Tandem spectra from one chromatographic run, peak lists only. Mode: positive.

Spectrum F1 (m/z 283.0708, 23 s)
147.935 1
191.101 1
192.056 1
212.113 1
219.039 1
219.073 15
220.074 2
221.086 1
223.034 1
233.018 2
239.004 2
241.028 1
265.052 1
266.191 1
283.070 100

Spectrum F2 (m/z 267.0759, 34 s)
122.065 11
195.987 24
199.023 6
203.074 100
206.082 31
224.110 17
226.016 22
239.081 13
250.159 9
253.170 10

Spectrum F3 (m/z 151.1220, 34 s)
52.943 35
67.025 43
68.044 57
70.061 47
70.936 51
82.050 24
91.048 91
95.003 30
119.039 24
124.069 50
125.064 100
134.056 64
136.067 12

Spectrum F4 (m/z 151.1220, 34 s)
54.028 6
55.928 26
56.044 36
58.063 23
61.020 25
64.943 12
69.049 4
70.060 100
81.067 16
81.932 17
82.062 54
83.059 22
83.083 11
97.071 38
98.088 15
108.060 23
109.069 12
110.079 6
111.045 6
124.056 7
124.068 28
125.007 22
133.068 30
136.028 24
136.094 9
137.082 12
138.080 8

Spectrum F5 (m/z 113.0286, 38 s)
53.040 16
55.042 13
55.937 3
56.940 5
56.966 5
57.936 8
59.929 9
67.037 10
68.049 10
69.056 8
69.068 19
70.063 8
70.996 41
72.002 14
72.938 19
72.990 9
73.937 8
78.037 12
80.048 58
85.010 33
85.037 7
85.052 9
85.095 5
86.940 10
96.006 12
98.004 15
113.028 100

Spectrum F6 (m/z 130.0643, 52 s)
70.055 11
77.030 71
78.033 29
90.036 18
92.887 20
103.046 100
105.062 29
117.049 45
128.043 19

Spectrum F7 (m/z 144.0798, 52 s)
91.047 47
113.024 24
115.045 47
116.039 23
117.059 100
120.069 45
127.048 41
128.043 29

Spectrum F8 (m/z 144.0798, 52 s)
77.032 14
90.025 6
90.079 8
91.046 13
103.054 12
106.057 10
113.022 10
115.046 52
116.044 10
117.061 100
118.053 10
127.044 48
128.042 19
129.052 6
130.050 4
131.056 4
142.058 6

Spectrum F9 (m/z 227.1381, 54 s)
68.045 9
86.056 100
86.091 73
114.085 6
120.072 12
128.101 7
135.001 6
136.106 7
153.130 7
181.089 9
181.127 12
182.113 10
182.130 10
185.077 5
197.981 7
199.136 26
209.118 6
212.108 5

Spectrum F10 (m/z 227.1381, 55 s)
68.045 4
69.052 1
69.067 1
70.062 1
86.057 8
86.092 16
94.057 1
98.056 1
113.070 1
114.086 1
153.133 3
154.133 1
169.124 1
181.130 12
182.130 2
191.110 2
199.137 6
209.121 2
210.107 1
227.135 100

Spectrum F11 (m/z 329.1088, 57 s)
55.032 8
57.058 10
69.034 5
81.033 18
82.040 17
84.044 11
96.040 6
110.059 77
111.060 5
122.057 17
123.066 100
124.068 10
127.025 6
133.060 6
136.071 4
137.067 13
138.067 4
144.038 6
161.070 5
163.081 5
169.061 5
174.088 15
188.107 7
190.098 8
191.113 14
205.928 4
207.061 5
252.076 4

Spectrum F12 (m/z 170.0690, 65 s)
58.014 14
67.023 7
68.026 10
69.028 49
70.031 14
73.008 18
80.020 16
85.005 9
86.030 100
91.022 16
97.016 10
98.015 13
112.997 21
115.016 13
115.061 16
126.009 70
126.054 29
137.009 21
141.029 20
151.019 5
152.019 20
153.018 10
154.025 9
156.045 18

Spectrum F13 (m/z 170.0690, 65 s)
68.019 12
69.028 30
86.030 100
87.031 5
97.004 5
98.017 7
98.027 5
112.001 5
113.002 10
114.019 6
116.014 4
126.008 10
129.030 6
130.030 5
152.023 4

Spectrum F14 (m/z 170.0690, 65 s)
54.988 6
56.009 5
56.992 12
58.039 88
59.040 9
65.008 9
68.021 100
69.024 13
77.006 7
86.028 35
87.032 16
89.007 28
95.026 16
95.996 6
103.018 10
116.023 15
117.025 9
140.010 9
141.018 7
143.032 8
154.025 5
157.036 9

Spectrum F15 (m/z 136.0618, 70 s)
56.045 19
65.957 23
82.058 64
91.043 22
94.056 66
95.065 9
95.078 16
96.073 70
108.070 22
109.043 16
109.080 57
110.038 25
119.029 100
120.029 74
122.075 49

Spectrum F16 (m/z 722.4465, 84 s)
722.447 100
722.565 1
722.604 1
722.794 1
722.928 1

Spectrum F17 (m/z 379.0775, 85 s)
138.097 1
168.134 1
171.054 6
173.054 2
281.153 2
299.103 3
313.059 3
324.137 2
332.083 4
333.098 1
348.184 1
365.143 1
379.078 100

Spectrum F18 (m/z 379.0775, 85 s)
70.065 13
81.015 9
96.054 29
108.040 5
121.061 6
125.068 9
138.070 8
139.084 50
145.043 7
171.054 100
178.055 5
196.092 17
241.113 6
267.131 18
268.132 14
301.113 8

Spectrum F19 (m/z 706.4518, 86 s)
610.262 1
706.452 100

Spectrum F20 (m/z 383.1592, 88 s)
87.042 11
170.997 6
239.110 12
312.185 12
325.144 7
383.162 100

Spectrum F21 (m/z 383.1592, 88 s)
133.067 8
134.098 4
168.062 6
178.064 3
196.964 4
198.122 8
225.118 2
226.131 3
242.037 11
251.133 4
251.209 1
254.094 18
269.157 14
283.115 8
301.115 5
309.077 2
311.185 2
327.236 4
342.099 8
345.125 5
356.093 5
365.166 8
366.140 5
368.108 2
383.157 100

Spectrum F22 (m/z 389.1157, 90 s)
76.976 22
78.935 8
83.018 16
95.981 8
100.048 23
101.018 16
122.025 8
123.032 8
130.001 9
139.032 16
139.048 100
157.012 26
157.070 6
158.008 30
158.076 9
159.001 15
173.000 44
181.032 4
217.003 22
238.065 28
239.075 10
252.084 12
334.196 16

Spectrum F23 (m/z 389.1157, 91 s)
138.060 15
139.083 25
181.077 11
210.096 8
238.101 7
247.057 6
305.192 13
309.221 5
313.187 5
329.103 5
332.234 3
349.087 8
373.283 5
389.116 100

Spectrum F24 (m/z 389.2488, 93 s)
80.046 9
100.076 9
130.057 26
149.067 10
151.018 36
152.997 13
164.123 9
184.080 12
203.145 12
208.089 3
220.109 5
222.181 4
226.189 5
239.098 9
241.128 18
254.128 9
315.822 4
317.095 13
332.164 5
389.245 100

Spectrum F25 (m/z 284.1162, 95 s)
62.979 3
70.063 4
111.049 2
120.042 2
123.001 3
124.042 2
140.047 4
168.064 2
169.074 5
183.065 2
186.053 3
206.107 1
210.190 2
212.101 5
212.117 7
225.105 1
225.141 2
226.108 1
227.023 4
266.151 1
267.147 2
284.117 100

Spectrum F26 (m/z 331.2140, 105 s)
112.080 2
129.055 1
135.079 1
141.088 2
165.127 2
174.124 2
177.103 1
215.123 1
260.133 1
264.947 2
274.180 2
284.085 2
297.222 1
314.176 1
314.259 2
315.207 2
316.088 1
320.022 1
331.216 100

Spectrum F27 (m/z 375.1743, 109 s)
86.098 35
149.041 15
163.072 4
199.151 4
227.138 8
304.226 5
313.213 4
357.167 51
358.160 23
359.155 3
361.189 9
375.179 100

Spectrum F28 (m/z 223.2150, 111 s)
69.068 7
79.053 7
90.976 7
111.115 3
112.987 11
124.992 5
135.115 10
153.143 3
165.123 4
167.061 2
178.089 7
182.153 5
207.031 2
223.216 100

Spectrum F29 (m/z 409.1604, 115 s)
72.080 3
87.042 5
115.033 8
115.072 6
120.080 8
125.071 8
136.076 6
211.224 1
212.144 9
234.100 5
235.148 2
239.120 4
259.893 2
264.140 3
283.145 10
284.150 3
285.185 2
289.101 10
311.129 3
349.098 1
391.209 3
393.279 5
393.359 2
394.203 2
395.239 1
409.164 100

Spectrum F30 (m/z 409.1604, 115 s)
57.069 13
58.035 5
60.052 31
72.083 59
73.081 33
110.059 17
111.084 10
120.079 100
130.032 14
137.078 19
148.111 45
164.132 37
165.086 58
172.080 12
184.094 36
197.118 11
204.173 25
213.162 63
217.099 29
223.137 15
234.141 14
290.128 18
290.833 21
331.189 16
392.789 14
394.327 11

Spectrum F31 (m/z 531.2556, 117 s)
195.097 1
228.787 1
415.347 1
531.256 100

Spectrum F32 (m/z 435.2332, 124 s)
59.058 12
60.079 14
155.104 3
250.184 7
276.120 3
313.125 12
376.254 9
377.253 2
398.100 9
417.274 4
435.236 100

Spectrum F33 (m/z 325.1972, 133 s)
67.057 41
83.083 9
97.107 16
129.053 21
151.058 4
155.064 40
193.118 5
194.109 11
308.208 6
325.197 100

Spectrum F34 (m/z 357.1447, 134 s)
273.147 2
303.229 1
341.111 1
341.241 1
357.147 100

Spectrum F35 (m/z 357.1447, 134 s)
86.106 1
92.056 7
113.062 1
139.054 1
142.048 2
245.050 4
245.225 4
247.132 2
295.151 1
341.169 3
357.146 100

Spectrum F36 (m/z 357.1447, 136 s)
111.003 6
120.078 2
213.166 4
214.178 3
217.165 2
261.157 2
309.325 1
357.147 100

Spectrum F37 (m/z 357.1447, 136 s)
125.003 6
137.128 4
152.070 13
157.096 9
209.110 8
275.090 7
302.189 1
311.116 7
317.164 6
357.143 100

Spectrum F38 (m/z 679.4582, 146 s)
538.493 1
679.459 100

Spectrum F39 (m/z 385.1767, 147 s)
256.184 1
385.178 100

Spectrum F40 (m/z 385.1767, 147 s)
69.033 2
105.066 2
129.052 1
150.056 1
214.140 1
219.168 1
367.112 2
385.177 100

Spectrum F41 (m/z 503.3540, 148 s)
59.051 1
503.355 100

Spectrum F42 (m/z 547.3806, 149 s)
532.340 4
547.379 100

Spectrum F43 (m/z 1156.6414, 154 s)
59.046 5
288.166 5
803.296 2
941.549 4
946.564 1
999.519 5
1096.632 2
1111.417 2
1126.642 1
1127.624 5
1139.613 1
1149.332 4
1156.639 100

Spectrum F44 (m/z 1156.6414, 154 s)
268.186 2
486.090 5
609.392 6
649.368 1
653.190 5
724.442 2
732.396 11
866.518 1
1009.550 17
1038.641 1
1108.620 23
1126.619 1
1127.635 2
1142.629 5
1148.702 3
1149.254 5
1150.344 5
1156.639 100

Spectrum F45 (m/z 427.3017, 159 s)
83.048 4
147.083 4
158.961 21
214.141 3
271.156 1
272.245 4
317.115 2
413.329 3
424.889 1
427.301 100

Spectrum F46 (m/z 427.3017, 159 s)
69.031 12
69.068 5
75.042 20
280.203 3
289.172 5
324.317 6
427.303 100

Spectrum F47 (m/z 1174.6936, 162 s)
415.253 7
532.303 2
974.572 3
1061.634 4
1120.668 3
1126.173 3
1167.400 2
1167.767 1
1174.700 100

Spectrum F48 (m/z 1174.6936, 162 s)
504.272 4
690.526 2
702.434 3
816.482 4
889.469 4
988.306 2
1002.551 1
1032.438 3
1061.589 3
1061.645 1
1133.100 1
1138.028 3
1174.687 100

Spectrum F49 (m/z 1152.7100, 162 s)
231.163 8
348.185 9
481.150 8
522.328 11
532.343 3
599.313 3
622.401 3
639.381 4
712.431 4
714.427 10
722.433 5
843.484 5
844.491 4
845.215 3
845.476 6
940.581 8
1089.668 5
1116.690 3
1118.689 4
1119.730 5
1129.448 3
1134.690 8
1134.753 7
1135.697 8
1136.710 12
1146.221 5
1146.466 3
1152.699 100

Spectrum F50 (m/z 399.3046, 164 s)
75.043 6
81.068 6
109.100 6
125.096 7
131.071 4
182.093 3
297.309 4
313.232 7
341.264 1
351.918 1
361.190 3
397.175 1
399.307 100

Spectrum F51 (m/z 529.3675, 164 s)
71.086 17
233.144 11
289.177 10
413.302 21
429.291 13
455.101 9
494.375 12
498.303 9
529.369 100

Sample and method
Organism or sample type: Antarctic bacteria
Acquired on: Agilent QTOF
Sample: medium: M1; treatment: untreated control
Study: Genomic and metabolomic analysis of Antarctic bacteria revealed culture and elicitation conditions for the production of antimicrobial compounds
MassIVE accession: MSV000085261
